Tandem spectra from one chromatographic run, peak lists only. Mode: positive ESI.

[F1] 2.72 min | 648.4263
648.425 999
646.396 8
630.400 16
619.171 122
581.257 40
575.279 15
525.176 15
184.095 10
184.073 265
104.111 8
86.100 21

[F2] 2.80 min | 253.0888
253.090 92
211.151 15
195.036 999
177.021 12
152.987 17
134.978 69
116.968 861
114.956 28
88.939 26
59.065 462

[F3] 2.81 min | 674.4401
674.440 999
616.230 9
616.177 404
614.415 9
614.226 8
614.186 119
557.166 42
555.172 20
195.036 12
184.073 215

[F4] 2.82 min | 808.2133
808.211 999
616.181 132
614.182 983
570.182 17
555.166 32

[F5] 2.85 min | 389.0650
389.065 52
371.055 172
329.009 17
195.036 999
152.989 24
134.979 46
116.969 342

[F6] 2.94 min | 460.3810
460.377 999
442.370 93
250.140 17
194.080 107
124.078 25

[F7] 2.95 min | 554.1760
554.178 181
537.149 86
519.136 45
503.103 12
445.120 27
429.093 23
415.036 11
371.102 999
355.070 788
341.018 35
315.094 11
299.061 16
297.083 68
285.008 15
281.050 275
266.999 236
265.019 11
223.064 310
207.032 118
73.050 31

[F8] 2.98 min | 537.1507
519.152 49
519.126 66
371.101 889
355.100 59
355.071 999
326.968 43
297.080 12
285.010 12
281.061 167
281.048 133
267.001 361
250.966 34
223.063 158
207.030 40
195.039 10
116.969 16
73.048 16

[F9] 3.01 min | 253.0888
253.088 107
195.035 999
152.990 17
134.979 65
116.969 752
114.956 44
92.934 13
88.936 22
59.064 440

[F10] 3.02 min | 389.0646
389.065 68
371.054 179
329.003 11
195.036 999
152.989 21
134.979 43
116.969 332

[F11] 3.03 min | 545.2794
545.281 330
543.610 24
435.218 24
435.170 999
379.105 27
229.004 390
195.042 19
185.074 14
184.076 19
183.041 176
165.030 36
144.948 21

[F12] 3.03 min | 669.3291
669.333 999
636.014 21
616.187 31
613.273 312
557.199 107
369.195 50
369.180 76
313.118 12
195.036 11

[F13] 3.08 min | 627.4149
627.420 924
219.172 999
195.044 37

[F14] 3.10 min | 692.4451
692.450 999
675.364 11
634.196 5
632.196 18
632.171 277
630.170 18
616.165 46
614.165 16
604.178 10
573.156 10
195.031 12
184.073 217

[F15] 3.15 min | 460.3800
460.378 999
442.365 209
424.354 24
419.217 71
414.373 57
309.211 113
176.076 10
176.069 74
164.070 115

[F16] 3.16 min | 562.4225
562.423 941
560.668 23
521.248 40
503.239 22
502.388 18
502.270 42
368.286 50
368.161 15
367.285 28
292.213 13
279.101 13
236.980 19
218.021 315
217.017 999
194.074 11
184.076 53
125.000 15
104.108 58
86.098 13

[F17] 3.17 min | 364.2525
347.304 370
341.262 15
341.236 95
329.326 18
329.295 398
327.284 35
323.225 999
322.213 15
273.278 41
272.273 18
255.258 59
254.255 49
253.151 18
137.133 23
110.110 23
97.100 22
95.088 42
71.095 22
57.075 21

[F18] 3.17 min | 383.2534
383.257 567
365.242 18
341.258 28
341.237 56
325.260 11
324.232 53
323.225 999
309.209 35
217.016 14
157.105 12
147.119 19
135.115 11

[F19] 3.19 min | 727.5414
727.537 81
667.519 999
665.405 15
635.472 21
607.488 13
443.270 100
441.991 16
383.250 31
327.223 10
323.228 17
309.212 140

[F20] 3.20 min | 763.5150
763.519 999
745.500 15
727.541 224
705.463 7
653.508 177
635.494 115
569.269 7
475.292 13
419.264 11
419.225 96
401.286 11
401.260 91
383.249 95
327.221 12
309.210 185

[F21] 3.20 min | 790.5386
790.545 999
772.559 25
749.434 24
730.591 32
730.558 8
727.542 8
689.517 31
689.480 12
446.285 9
446.246 444
445.302 19
445.276 69
444.282 28
444.266 9
401.262 18
383.249 17
310.210 47
309.214 150
184.087 12
184.073 14

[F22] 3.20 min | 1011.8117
1011.814 999
1008.592 8
727.544 109
667.520 761
653.501 24
635.493 31
401.261 10
383.250 22
309.212 32

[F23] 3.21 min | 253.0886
253.090 87
195.036 999
152.989 37
134.980 68
116.968 759
114.953 25
88.938 27
59.064 421

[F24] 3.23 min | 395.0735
395.074 635
335.050 30
232.983 45
219.061 16
201.044 999
158.999 10
148.889 13
140.988 132
98.941 38

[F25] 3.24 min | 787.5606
727.434 451
705.477 999
705.444 222
667.445 324
503.186 375
443.313 88
443.257 880
184.073 725

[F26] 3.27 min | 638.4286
638.426 999
621.086 83
603.103 18
603.078 150
582.295 9
582.249 247
581.233 26
579.149 35
543.074 44
543.046 102
527.017 128
526.995 19
526.182 51
526.019 16
518.280 37
518.257 96
465.003 184
448.974 84
444.252 8
393.084 21
386.957 35
385.956 14
236.996 17
232.982 26
197.076 40
165.092 18
59.088 17
59.064 210

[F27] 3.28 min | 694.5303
694.537 83
677.531 20
653.437 11
579.536 400
500.371 999
498.783 12
482.358 12
471.339 10
162.052 39

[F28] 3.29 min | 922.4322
922.429 999
656.163 117
638.200 18
638.158 598
594.194 80
594.159 9
521.170 29

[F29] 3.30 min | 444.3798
444.378 618
324.229 999
323.219 85
310.214 419
116.969 257
84.099 44
59.066 755

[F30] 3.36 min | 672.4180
672.419 587
478.390 999
477.971 10
460.379 280
449.375 11
442.369 55
424.357 15
414.375 13
195.036 218
140.070 23
116.968 26

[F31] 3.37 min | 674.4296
674.427 182
656.184 14
616.180 999
614.182 462
557.164 70
555.152 13
498.152 49
480.421 14
480.397 117
480.226 12
479.391 47
462.379 46
444.369 15
195.032 36
140.072 11

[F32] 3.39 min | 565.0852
565.079 101
371.055 999
353.046 23
329.008 160
310.999 71
268.952 34
195.038 224
116.969 23

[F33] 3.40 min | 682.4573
637.341 999
608.262 43
581.263 94
525.208 20
353.188 16
353.177 49
165.030 50
59.064 40

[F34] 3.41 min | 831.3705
831.370 999
813.040 66
774.301 19
771.135 14
637.375 9
637.344 221
637.168 79
619.008 100
618.003 9
581.319 8
581.286 21
581.264 15
442.990 7
195.036 258
116.969 29

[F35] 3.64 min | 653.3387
653.335 999
621.336 14
621.314 76
617.187 29
597.297 35
597.276 33
597.222 597
541.188 27
541.157 224
541.128 27
485.190 13
485.091 38
447.173 283
409.064 85
385.148 17
369.184 970
329.106 75
329.095 30
323.186 16
181.024 87

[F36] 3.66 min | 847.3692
816.462 66
743.117 63
653.443 138
653.369 20
653.161 39
653.131 158
447.173 98
195.037 999
184.078 17
116.976 17
116.968 35

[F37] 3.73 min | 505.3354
469.159 999
373.309 297
311.148 271
195.034 859
133.086 177

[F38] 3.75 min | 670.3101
670.301 238
653.361 132
653.282 999
634.185 59
632.168 284
627.154 35
617.177 47
597.252 23
597.219 196
555.390 22
541.165 131
476.356 21
441.991 20
385.175 18
219.087 21
195.035 145

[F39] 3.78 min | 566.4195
566.418 999
564.616 44
548.411 199
372.062 558
371.080 27
371.055 164
370.879 9
330.019 42
329.004 93
311.995 8
196.035 63
195.034 141
184.075 134
125.002 56
116.971 15
104.107 79

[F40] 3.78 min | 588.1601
588.161 357
493.087 196
477.047 857
465.047 571
415.041 999
403.042 364
326.964 656
135.076 68
135.064 445
73.051 50

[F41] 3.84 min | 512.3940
512.393 999
495.370 515
477.358 401
467.392 53
467.370 401
449.387 112
449.362 314
435.356 44
435.336 52
433.366 44
421.384 163
421.365 536
417.329 87
407.351 50
391.364 70
389.343 52
379.360 275
379.345 52
363.331 121
361.339 164
335.331 149
333.320 64
323.334 143
317.318 57
315.302 66
179.105 47
155.072 106
149.130 45

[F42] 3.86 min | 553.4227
553.418 999
428.365 24
390.183 8
366.255 15
184.069 21
135.063 9
59.090 9
59.063 157

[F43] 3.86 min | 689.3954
689.398 697
658.227 49
591.501 184
524.999 130
524.984 87
495.387 84
495.331 84
195.035 999
116.968 102

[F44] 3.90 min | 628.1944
628.196 470
611.170 52
593.159 80
577.128 12
445.121 309
429.089 178
389.113 24
371.103 999
369.934 11
359.029 10
355.071 950
353.952 11
341.019 202
299.062 13
297.083 91
285.010 18
281.052 219
267.000 225
241.074 37
223.064 273
207.032 72
149.045 15
147.065 16
73.049 32

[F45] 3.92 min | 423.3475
423.343 999
405.338 250
405.263 62
205.131 67
205.119 44
195.061 22
195.044 152
165.091 30
57.076 35

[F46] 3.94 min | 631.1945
631.200 999
614.160 140
596.178 63
496.176 57
448.113 127
447.132 123
432.098 94
374.118 119
374.100 492
373.102 350
372.106 337
371.101 216
358.068 505
357.071 325
356.071 356
355.069 194
343.016 90
283.048 146
282.051 168
281.053 97
269.995 163
268.998 90
267.999 53
226.061 63
225.060 77
224.067 106
223.067 226
209.034 83

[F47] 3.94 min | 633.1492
616.177 999
615.171 350
571.202 46
571.181 556
560.149 135
556.153 27
555.162 81
555.134 108
542.145 133
498.149 272
450.118 210
448.118 371
432.087 71
376.097 111
375.106 155
375.084 44
374.106 148
374.092 133
373.100 258
372.107 294
360.064 87
359.066 152
283.045 96
270.011 38
226.062 69
225.061 52
224.070 57
195.035 248

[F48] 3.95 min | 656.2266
656.235 999
639.312 146
638.155 207
615.210 107
462.332 445
461.333 31
371.099 83
355.067 136

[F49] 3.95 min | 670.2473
604.167 999
441.997 410
371.098 188
60.083 189
59.073 412
59.062 375

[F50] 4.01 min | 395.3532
293.005 219
262.151 138
233.984 218
201.064 484
201.045 999
152.028 53
151.030 52
140.989 254
116.971 92
98.938 85
95.090 83
85.044 79
83.083 78
71.090 144

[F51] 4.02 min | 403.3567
403.360 999
385.350 309
347.304 164
287.233 74
259.201 35
209.072 127
189.126 201
177.126 146
175.116 29
163.110 112
161.099 279
151.111 81
149.094 89
137.060 334
91.057 21

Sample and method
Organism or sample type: Rattus norvegicus
Sample: material: plasma; method: QTOF positive mode
Title: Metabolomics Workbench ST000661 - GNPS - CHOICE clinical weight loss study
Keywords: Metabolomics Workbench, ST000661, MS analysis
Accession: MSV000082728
